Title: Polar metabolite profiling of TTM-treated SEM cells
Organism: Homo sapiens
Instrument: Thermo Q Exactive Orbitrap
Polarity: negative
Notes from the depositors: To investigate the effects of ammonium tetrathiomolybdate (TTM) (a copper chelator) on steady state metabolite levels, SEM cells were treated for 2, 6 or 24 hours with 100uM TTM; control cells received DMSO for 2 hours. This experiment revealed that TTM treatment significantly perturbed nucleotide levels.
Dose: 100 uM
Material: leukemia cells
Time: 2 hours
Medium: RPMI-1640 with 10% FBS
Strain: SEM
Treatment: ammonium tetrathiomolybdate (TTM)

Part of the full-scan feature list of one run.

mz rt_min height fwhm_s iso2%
380.064 10.70 4.7e5 7 -
319.030 10.70 4.7e5 13 -
276.929 10.70 4.4e5 19 -
377.052 10.70 4.4e5 10 -
364.057 10.70 4.1e5 9 -
448.073 10.70 3.6e5 25 -
158.009 10.70 3.5e5 14 -
239.077 10.70 3.2e5 10 -
407.063 10.70 3.0e5 10 -
116.035 10.70 2.7e5 22 -
225.061 10.70 2.6e5 8 -
280.993 10.70 2.2e5 12 -
371.062 10.70 2.1e5 17 -
328.067 10.70 2.0e5 10 -
99.009 10.72 2.2e6 14 -
421.042 10.72 1.8e6 14 -
378.048 10.72 1.3e6 8 -
226.035 10.72 1.3e6 15 -
507.042 10.72 1.2e6 9 -
201.040 10.72 1.2e6 12 -
365.053 10.72 1.1e6 10 -
373.041 10.72 6.6e5 27 -
579.064 10.72 5.3e5 7 -
348.037 10.72 4.5e5 8 -
384.039 10.72 4.5e5 21 -
415.070 10.72 3.8e5 13 -
444.077 10.72 3.3e5 24 -
252.014 10.72 2.9e5 31 -
327.035 10.72 2.7e5 10 -
342.046 10.72 2.4e5 15 -
266.059 10.72 2.4e5 8 -
239.019 10.72 2.4e5 12 -
708.022 10.72 2.2e5 8 -
361.021 10.72 2.0e5 14 -
493.063 10.72 2.0e5 25 -
134.045 10.73 2.8e6 12 -
392.027 10.73 2.0e6 9 -
161.045 10.73 2.0e6 12 -
403.032 10.73 1.3e6 10 -
240.998 10.73 1.1e6 16 -
391.031 10.73 7.0e5 13 -
248.040 10.73 5.9e5 32 -
402.036 10.73 3.8e5 5 -
331.030 10.73 2.8e5 9 -
366.104 10.73 2.1e5 14 -
449.093 10.73 2.1e5 20 -
170.046 10.73 2.0e5 9 -
315.035 10.75 2.9e6 15 -
206.030 10.75 2.2e6 10 -
426.021 10.75 2.2e6 17 -
432.046 10.75 2.8e5 15 -
426.953 10.75 2.6e5 16 -
157.050 10.75 2.6e5 8 -
286.056 10.75 2.5e5 12 -
174.040 10.75 2.2e5 12 -
151.040 10.75 2.2e5 14 -
366.067 10.75 2.1e5 8 -
263.474 10.77 2.9e6 19 -
414.067 10.77 2.0e6 21 -
146.009 10.77 1.8e6 10 -
335.006 10.77 4.7e5 8 -
545.967 10.77 4.3e5 17 -
181.060 10.77 3.8e5 9 -
496.061 10.77 2.6e5 5 -
447.077 10.77 2.5e5 30 -
204.051 10.79 2.2e6 17 -
497.058 10.79 1.0e6 19 -
376.020 10.79 3.1e5 7 -
335.072 10.79 3.0e5 13 -
609.074 10.79 2.7e5 5 -
322.077 10.79 2.4e5 49 -
453.032 10.81 1.7e6 16 -
433.042 10.81 1.2e6 10 -
451.052 10.81 9.0e5 32 -
118.014 10.81 7.3e5 10 -
346.056 10.81 3.4e5 41 -
437.093 10.81 2.6e5 17 -
346.078 10.81 2.4e5 8 -
452.048 10.83 2.4e6 22 -
527.068 10.83 2.1e6 13 -
149.009 10.83 1.9e6 10 -
295.066 10.83 1.8e6 29 -
135.023 10.83 1.8e6 15 -
192.023 10.83 1.6e6 16 -
173.009 10.83 1.6e6 19 -
409.043 10.83 1.3e6 29 -
240.014 10.83 9.9e5 15 -
377.016 10.83 8.7e5 16 -
365.016 10.83 8.7e5 8 -
74.025 10.83 8.5e5 14 -
184.025 10.83 8.1e5 27 -
463.053 10.83 6.0e5 41 -
369.030 10.83 4.4e5 13 -
157.014 10.83 3.7e5 5 -
408.045 10.83 3.4e5 14 -
378.036 10.85 2.4e6 21 -
537.052 10.85 6.2e5 28 -
439.052 10.85 3.4e5 21 -
312.093 10.85 3.1e5 36 -
541.064 10.85 3.0e5 6 -
213.040 10.85 2.6e5 29 -
145.050 10.87 3.8e5 17 -
135.043 10.87 2.3e5 36 -
426.981 10.89 1.4e6 21 -
272.040 10.89 9.1e5 29 -
399.041 10.89 7.5e5 17 -
135.020 10.89 5.3e5 15 -
134.988 10.89 4.2e5 19 -
112.937 10.89 3.5e5 35 -
440.996 10.89 2.9e5 12 -
598.101 10.89 2.8e5 12 -
509.058 10.89 2.3e5 19 -
91.731 10.89 2.1e5 5 -
406.031 10.91 1.3e6 17 -
526.071 10.91 4.4e5 13 -
454.036 10.91 3.2e5 15 -
193.023 10.91 3.1e5 15 -
361.041 10.91 3.0e5 52 -
381.037 10.91 2.8e5 24 -
124.040 10.91 2.7e5 15 -
139.003 10.91 2.3e5 12 -
111.008 10.93 1.1e6 19 -
534.968 10.93 7.4e5 17 -
735.981 10.93 7.1e5 16 -
438.981 10.93 5.3e5 13 -
452.992 10.93 4.8e5 24 -
96.009 10.93 4.1e5 9 -
161.026 10.93 3.6e5 16 -
178.992 10.93 2.6e5 6 -
366.104 10.93 2.5e5 10 -
456.992 10.95 3.3e6 19 -
88.988 10.95 1.5e6 15 -
134.047 10.95 6.7e5 17 -
310.988 10.95 5.5e5 30 -
306.939 10.95 5.0e5 27 -
105.757 10.95 4.8e5 19 -
346.041 10.95 4.2e5 9 -
511.075 10.95 3.9e5 8 -
182.996 10.95 2.9e5 8 -
469.046 10.95 2.4e5 12 -
328.067 10.95 2.4e5 8 -
380.083 10.95 2.3e5 16 -
157.050 10.95 2.2e5 15 -
437.018 10.97 3.5e6 26 -
402.994 10.97 1.1e6 17 -
282.019 10.97 4.0e5 10 -
208.046 10.97 2.5e5 10 -
452.035 10.97 2.5e5 22 -
477.032 10.97 2.4e5 19 -
356.062 10.97 2.0e5 19 -
135.025 10.99 2.3e6 17 -
135.037 10.99 1.1e6 22 -
479.047 10.99 6.7e5 23 -
423.060 10.99 6.7e5 17 -
134.987 10.99 5.3e5 14 -
362.017 10.99 3.7e5 13 -
308.051 10.99 3.1e5 8 -
135.035 11.00 2.5e6 26 -
423.052 11.00 2.1e6 17 -
435.058 11.00 2.0e6 15 -
423.046 11.00 1.4e6 17 -
458.902 11.00 8.9e5 84 -
467.047 11.00 8.6e5 31 -
495.043 11.00 8.3e5 16 -
266.051 11.00 6.0e5 20 -
297.882 11.00 5.5e5 19 -
422.055 11.00 4.3e5 16 -
225.004 11.00 2.9e5 23 -
178.035 11.00 2.5e5 13 -
100.040 11.00 2.5e5 19 -
146.024 11.00 2.4e5 43 -
104.035 11.02 3.3e6 13 -
392.027 11.02 1.6e6 12 -
229.035 11.02 1.2e6 17 -
84.009 11.02 7.4e5 416 -
286.919 11.02 6.7e5 103 -
434.061 11.02 6.0e5 19 -
460.899 11.02 5.0e5 19 -
348.057 11.02 4.6e5 12 -
288.917 11.02 4.4e5 12 -
307.030 11.02 4.3e5 23 -
319.043 11.02 3.7e5 13 -
481.063 11.02 3.4e5 39 -
417.040 11.02 2.9e5 20 -
390.067 11.02 2.2e5 42 -
458.999 11.04 6.9e5 29 -
135.071 11.04 5.2e5 22 -
491.047 11.04 5.1e5 20 -
551.068 11.04 3.3e5 14 -
271.009 11.04 3.0e5 12 -
259.009 11.04 1.9e5 8 -
307.047 11.06 3.3e6 17 -
320.030 11.06 2.0e6 5 -
437.037 11.06 1.7e6 21 -
249.042 11.06 1.5e6 20 -
380.051 11.06 1.5e6 10 -
278.057 11.06 1.3e6 8 -
332.062 11.06 1.1e6 24 -
132.030 11.06 6.6e5 16 -
322.030 11.06 5.9e5 10 -
